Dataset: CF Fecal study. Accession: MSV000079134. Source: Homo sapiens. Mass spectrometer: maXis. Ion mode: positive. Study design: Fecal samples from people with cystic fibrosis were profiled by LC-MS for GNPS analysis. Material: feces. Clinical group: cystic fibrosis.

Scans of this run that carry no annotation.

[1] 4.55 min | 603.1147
mz;Relative
102.0677;277
124.0808;254
133.0858;934
146.0933;210
155.0988;224
168.1073;223
175.0960;89
177.1123;999
188.1041;86
190.1191;102
199.1246;446
221.1386;726
243.1506;341
265.1629;282

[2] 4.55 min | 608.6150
mz;Relative
102.0677;232
124.0808;303
133.0859;994
144.0767;175
146.0930;335
155.0990;387
168.1065;218
177.1119;999
178.1155;147
188.1030;142
199.1254;488
221.1381;823
243.1505;276
265.1631;399

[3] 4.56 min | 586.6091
mz;Relative
102.0670;317
124.0803;482
133.0856;999
146.0940;328
155.0980;379
168.1081;123
175.0954;152
177.1122;737
199.1264;720
212.1319;149
221.1383;619
243.1514;319
265.1649;233
343.1647;389

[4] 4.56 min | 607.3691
mz;Relative
102.0677;186
124.0811;243
133.0858;999
144.0763;109
146.0932;196
155.0999;222
168.1061;183
177.1123;739
188.1026;138
199.1253;344
221.1378;576
243.1503;260
265.1636;250
357.1800;125

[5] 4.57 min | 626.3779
mz;Relative
102.0675;329
124.0801;261
133.0859;997
146.0932;218
155.0981;246
168.1060;160
177.1120;999
188.1033;114
190.1212;138
199.1239;265
221.1381;529
243.1508;279
265.1640;253
309.1917;119

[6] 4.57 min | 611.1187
mz;Relative
102.0673;390
124.0803;250
133.0856;859
146.0934;232
155.0992;283
166.0893;132
168.1056;146
177.1121;999
180.1012;157
199.1242;512
221.1381;599
243.1506;285
265.1638;294
303.1673;153

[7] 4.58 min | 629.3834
mz;Relative
102.0673;399
124.0802;450
133.0859;765
134.0884;110
144.0767;150
146.0932;218
155.0986;230
168.1049;134
177.1122;999
188.1031;130
199.1239;349
221.1384;569
243.1507;310
265.1644;193

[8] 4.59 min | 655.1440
mz;Relative
102.0676;270
124.0804;416
133.0858;999
146.0931;248
155.0980;270
168.1078;183
177.1122;885
190.1201;150
199.1245;336
221.1377;659
243.1510;332
265.1651;337
309.1897;142
353.2149;125

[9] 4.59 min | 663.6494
mz;Relative
102.0670;244
124.0805;215
133.0863;892
144.0766;139
146.0928;126
155.0999;215
166.0896;114
177.1116;999
188.1012;166
199.1246;269
221.1383;507
243.1512;324
265.1653;304
309.1902;235

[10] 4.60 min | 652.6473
mz;Relative
102.0675;263
124.0799;338
133.0859;831
146.0932;248
155.0992;146
168.1060;178
177.1122;999
190.1190;148
199.1247;332
221.1380;718
243.1499;410
265.1652;384
309.1906;195
353.2191;147

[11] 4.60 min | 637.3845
mz;Relative
102.0679;217
124.0793;327
133.0861;999
144.0746;172
146.0938;249
155.0981;261
168.1044;170
177.1122;777
199.1251;322
221.1376;609
243.1523;324
265.1633;248
309.1881;166
353.2210;158

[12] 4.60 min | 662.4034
mz;Relative
102.0666;283
124.0810;314
133.0858;999
144.0778;162
146.0924;167
155.0979;294
166.0878;181
168.1066;170
177.1116;816
190.1195;183
199.1252;353
221.1375;457
243.1507;450
265.1644;192

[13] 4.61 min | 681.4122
mz;Relative
102.0671;429
124.0807;321
133.0859;999
144.0769;154
146.0920;206
155.0996;214
166.0896;116
177.1120;767
199.1252;182
221.1379;503
243.1500;162
265.1641;203
314.8635;120
382.0816;112

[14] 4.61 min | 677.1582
mz;Relative
102.0670;413
124.0812;328
133.0857;979
144.0777;130
146.0941;269
155.0990;251
177.1119;999
199.1252;469
221.1384;730
243.1507;329
265.1634;466
287.1726;148
309.1917;171
353.2168;131

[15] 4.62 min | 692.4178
mz;Relative
102.0675;271
124.0802;292
133.0862;999
144.0766;189
146.0925;290
155.0976;235
168.1063;193
177.1119;805
188.1022;115
199.1252;181
221.1384;457
243.1509;323
265.1650;355
309.1922;149

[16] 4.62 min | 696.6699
mz;Relative
102.0674;364
124.0806;459
133.0862;999
146.0929;257
155.0980;147
166.0890;258
175.0961;152
177.1118;815
188.1023;165
190.1204;152
199.1245;184
221.1381;588
243.1510;266
265.1640;302

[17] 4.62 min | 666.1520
mz;Relative
102.0676;355
117.0911;156
124.0799;251
133.0857;785
146.0939;276
155.0979;211
168.1071;211
177.1121;999
190.1187;196
199.1252;390
221.1381;501
243.1525;292
265.1637;394
353.2141;184

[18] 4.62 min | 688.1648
mz;Relative
102.0676;202
124.0799;313
133.0859;999
144.0775;143
146.0937;212
155.0992;232
168.1069;244
175.0957;133
177.1119;849
199.1263;213
221.1380;549
243.1510;365
265.1635;351
309.1902;145

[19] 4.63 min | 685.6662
mz;Relative
102.0682;334
124.0803;354
133.0847;999
146.0931;236
155.0984;335
166.0884;164
168.1055;202
177.1122;584
199.1254;298
212.1332;155
221.1389;369
243.1501;443
265.1628;220
309.1898;138

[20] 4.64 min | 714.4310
mz;Relative
102.0680;217
117.0896;153
124.0812;276
133.0861;999
144.0771;140
146.0938;283
155.0979;267
177.1113;725
188.1038;190
199.1257;208
212.1313;122
221.1378;604
243.1505;191
265.1625;153

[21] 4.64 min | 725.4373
mz;Relative
102.0677;321
124.0790;211
133.0856;999
144.0767;239
146.0930;179
155.0986;153
168.1058;232
177.1116;728
188.1035;134
199.1249;207
221.1389;256
243.1496;244
265.1633;304
309.1923;150

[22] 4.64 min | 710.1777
mz;Relative
102.0681;340
124.0816;333
133.0861;704
146.0948;266
155.0978;164
177.1118;999
178.1181;153
199.1252;375
210.1175;158
212.1326;161
221.1381;547
243.1517;503
265.1630;553
309.1903;328

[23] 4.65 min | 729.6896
mz;Relative
102.0677;500
117.0900;251
124.0806;417
133.0852;999
177.1131;657
199.1235;349
221.1378;496
243.1504;278
259.1688;476
265.1642;439
305.1748;616
309.1888;276
318.1728;420
323.1859;513

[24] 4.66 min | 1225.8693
mz;Relative
337.2528;110
355.2664;936
356.2677;716
357.2699;89
373.2766;999
374.2782;688
375.2800;81
391.2849;452
392.2876;99
799.5711;142
817.5850;952
818.5884;845
819.5893;434
820.5917;60

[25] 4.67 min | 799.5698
mz;Relative
102.0675;176
124.0791;253
133.0858;999
146.0925;299
155.0988;333
177.1117;856
190.1190;187
199.1246;388
221.1378;596
243.1522;318
265.1649;358
309.1904;197
355.2621;370
373.2732;320

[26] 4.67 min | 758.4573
mz;Relative
102.0683;264
124.0802;348
133.0858;999
146.0942;205
177.1111;552
199.1228;284
221.1387;442
243.1530;229
265.1635;326
275.2010;208
293.2091;408
311.2227;255
347.2419;346
351.2124;188

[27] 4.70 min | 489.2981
mz;Relative
102.0673;237
124.0802;365
133.0856;556
146.0928;310
155.0978;321
168.1078;197
177.1125;589
188.1031;114
190.1156;101
199.1252;139
221.1403;236
265.1623;110
309.2039;113
489.2994;999

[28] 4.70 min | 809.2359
mz;Relative
102.0665;159
124.0804;312
133.0854;999
146.0932;261
155.0995;261
175.0953;173
177.1119;611
188.1023;148
199.1244;155
221.1376;396
265.1646;222
287.1759;150
397.2408;231
513.2983;320

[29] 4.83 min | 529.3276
mz;Relative
102.0683;382
124.0814;348
133.0878;888
134.0915;79
146.0950;486
155.1001;405
168.1084;285
177.1142;999
190.1214;161
199.1273;302
221.1403;552
243.1527;220
265.1673;211
309.1940;89

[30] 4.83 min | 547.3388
mz;Relative
102.0686;231
124.0818;478
133.0879;816
146.0956;386
155.1007;336
168.1092;177
175.0979;78
177.1146;999
178.1185;79
190.1227;74
199.1275;212
221.1411;330
243.1541;106
265.1670;126

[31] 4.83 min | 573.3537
mz;Relative
102.0685;263
124.0821;333
133.0875;821
146.0953;429
155.1012;236
168.1087;244
175.0985;83
177.1144;999
190.1224;127
199.1269;290
221.1410;561
243.1541;221
265.1669;176
309.1937;95

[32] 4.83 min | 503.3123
mz;Relative
102.0700;341
124.0823;348
133.0873;914
134.0930;189
146.0951;495
155.0998;359
166.0894;91
168.1088;291
177.1142;999
190.1212;92
199.1270;158
221.1412;199
283.1736;98
459.2870;80

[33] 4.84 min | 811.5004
mz;Relative
102.0687;295
124.0818;312
133.0873;999
146.0952;261
155.1019;209
168.1090;160
177.1141;877
190.1219;176
199.1268;327
212.1350;204
221.1411;535
243.1535;283
265.1667;411
309.1930;213

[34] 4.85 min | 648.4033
mz;Relative
102.0691;298
124.0824;298
133.0882;924
146.0960;318
155.1009;285
168.1093;276
177.1151;999
190.1221;169
199.1286;317
212.1364;115
221.1421;546
243.1546;235
265.1692;311
309.1956;163

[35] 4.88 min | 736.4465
mz;Relative
102.0678;300
124.0803;383
133.0866;999
146.0940;243
168.1073;198
177.1123;822
190.1221;138
199.1248;141
221.1381;420
243.1524;175
265.1665;193
309.1906;178
361.2877;136
379.2973;224

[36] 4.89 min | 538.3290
mz;Relative
102.0677;281
117.0902;151
124.0805;490
133.0861;999
146.0937;514
155.0997;387
168.1083;434
177.1123;811
178.1149;214
190.1205;155
199.1242;413
221.1380;690
243.1507;346
265.1656;210

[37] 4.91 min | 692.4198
mz;Relative
102.0678;253
124.0809;546
133.0859;999
146.0934;473
155.0992;150
168.1065;193
177.1125;787
199.1244;260
212.1344;132
221.1389;468
243.1518;218
265.1636;168
309.1909;213
353.2437;215

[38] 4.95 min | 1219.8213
mz;Relative
245.1534;35
335.2366;97
353.2470;596
354.2495;148
371.2584;430
372.2614;100
389.2682;999
390.2716;178
391.2735;34
407.2795;736
408.2830;202
813.5524;777
814.5543;454
815.5601;126

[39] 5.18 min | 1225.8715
mz;Relative
337.2525;70
355.2671;881
356.2679;706
357.2703;90
373.2770;959
373.9099;65
374.2792;824
375.2800;122
391.2846;228
799.5728;84
817.5847;999
818.5884;864
819.5898;503
820.5905;68

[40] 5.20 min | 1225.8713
mz;Relative
337.2528;47
355.2660;979
356.2676;503
357.2700;50
373.2774;999
373.9073;39
374.2786;691
375.2804;92
391.2847;131
799.5694;49
817.5858;924
818.5891;758
819.5895;291
820.5914;36

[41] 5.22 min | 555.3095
mz;Relative
95.0862;82
105.0727;92
122.0291;71
130.0856;73
144.0998;91
155.0999;95
161.1336;74
166.0879;94
177.1087;77
243.1411;77
355.2632;116
502.3289;74
552.6298;73
555.3099;999

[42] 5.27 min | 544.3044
mz;Relative
133.0872;98
162.1129;999
163.1147;167
177.1108;66
180.1020;142
255.1492;68
280.1761;56
297.1601;57
301.1561;82
303.1729;82
341.1854;92
420.2293;138
485.2304;67
544.3026;213

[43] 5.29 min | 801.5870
mz;Relative
161.1326;55
213.1595;61
245.1536;82
319.2399;95
337.2506;80
347.2782;59
355.2640;999
356.2664;307
357.2736;81
371.2565;71
373.2729;892
374.2771;305
375.2800;64
391.2851;100

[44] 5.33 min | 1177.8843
mz;Relative
339.2687;79
357.2813;999
358.2830;380
359.2852;46
375.2901;246
376.2929;58
749.5716;87
750.5757;53
767.5823;101
768.5853;52
785.5936;163
786.0938;62
786.5961;92

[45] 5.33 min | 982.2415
mz;Relative
339.2686;49
357.2806;999
358.2833;294
359.2857;41
375.2893;114
376.2923;31
589.4439;42
589.9473;35
749.5690;40
767.5800;47
785.5925;97
786.0955;51
786.5972;58

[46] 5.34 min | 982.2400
mz;Relative
339.2678;52
357.2792;999
358.2821;237
359.2857;43
375.2902;116
376.2932;40
749.5710;31
767.5779;53
785.5938;58
786.5936;32

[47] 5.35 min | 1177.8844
mz;Relative
339.2672;46
357.2796;999
358.2821;240
359.2845;47
375.2902;166
376.2946;49
749.5707;78
750.5709;39
767.5814;61
768.5833;40
785.5914;63
786.5981;42

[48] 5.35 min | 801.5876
mz;Relative
147.1177;99
157.1049;59
213.1618;80
247.1677;81
299.1361;56
355.2628;999
356.2656;266
357.2783;313
358.2804;83
373.2724;529
374.2744;104
387.1364;59
391.2824;194
410.3258;232

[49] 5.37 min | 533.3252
mz;Relative
124.0787;67
126.0552;64
133.0852;91
159.1180;82
162.1146;100
180.0991;125
271.1711;104
288.2021;72
463.2849;76
481.2950;154
499.3014;78
531.2715;72
531.3543;84
533.3264;999

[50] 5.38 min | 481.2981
mz;Relative
102.0924;32
103.0382;44
162.1128;999
324.1631;43
426.1939;155
460.3281;39
461.3315;31
478.3400;75
479.3425;33

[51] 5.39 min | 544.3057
mz;Relative
162.1130;999
163.1158;108
341.1911;36
485.2305;54
544.3054;168

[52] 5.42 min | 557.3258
mz;Relative
121.0988;56
123.1165;48
133.0900;56
144.0987;80
147.1117;56
162.1105;97
168.1051;64
173.0172;49
190.1187;69
335.2188;97
380.2786;41
504.3178;42
506.3323;64
557.3240;999

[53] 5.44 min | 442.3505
mz;Relative
121.0979;32
131.0839;67
133.0989;34
144.1011;44
147.1152;40
149.0951;44
165.1208;42
166.0860;38
199.1233;42
230.1200;71
351.2152;56
440.2608;42
440.3365;35
442.3509;999

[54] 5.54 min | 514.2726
mz;Relative
162.1106;161
236.0846;134
237.0895;144
238.0915;101
239.1063;197
240.1138;131
270.0682;948
271.0715;169
272.0677;86
344.1045;173
455.1848;87
471.2134;85
512.3600;106
514.2729;999

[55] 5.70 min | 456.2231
mz;Relative
121.1009;47
130.0846;52
143.0876;39
144.1038;75
145.1014;62
149.0504;47
162.1113;41
165.0519;61
187.1493;65
187.1765;79
454.3586;61
456.2226;999

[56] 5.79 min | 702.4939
mz;Relative
119.0862;63
226.2548;41
240.2685;42
252.2671;64
259.0909;41
270.2786;450
271.2789;50
288.2896;999
289.2905;209
353.2187;41
415.2093;65
437.2003;43
699.3519;46
702.4921;142

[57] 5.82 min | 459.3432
mz;Relative
135.1188;69
165.0912;62
173.1329;77
180.1002;65
245.1600;60
261.1836;60
285.2517;109
318.2946;67
337.2532;85
355.2646;374
356.2673;59
373.2712;49
439.3500;51
459.3431;999

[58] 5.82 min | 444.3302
mz;Relative
111.1186;82
135.1200;65
145.1052;81
189.1232;80
227.1496;51
306.2791;999
353.2461;90
355.2629;158
356.2661;59
383.3299;67
415.2061;59
416.3206;67
442.3484;55
444.3314;125

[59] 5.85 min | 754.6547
mz;Relative
133.0849;38
173.1291;41
247.2431;49
261.2172;38
282.2781;147
283.2870;64
297.2517;56
300.2882;192
301.2882;51
318.2996;999
319.3032;220
320.3083;48
322.2740;44
437.1924;73

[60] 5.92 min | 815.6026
mz;Relative
213.1637;33
227.1425;41
319.2423;62
337.2522;92
357.2789;56
369.2801;999
370.2825;262
387.2906;788
388.2923;212
405.2998;228
406.3042;61
423.3100;106
424.3136;39
815.6044;36
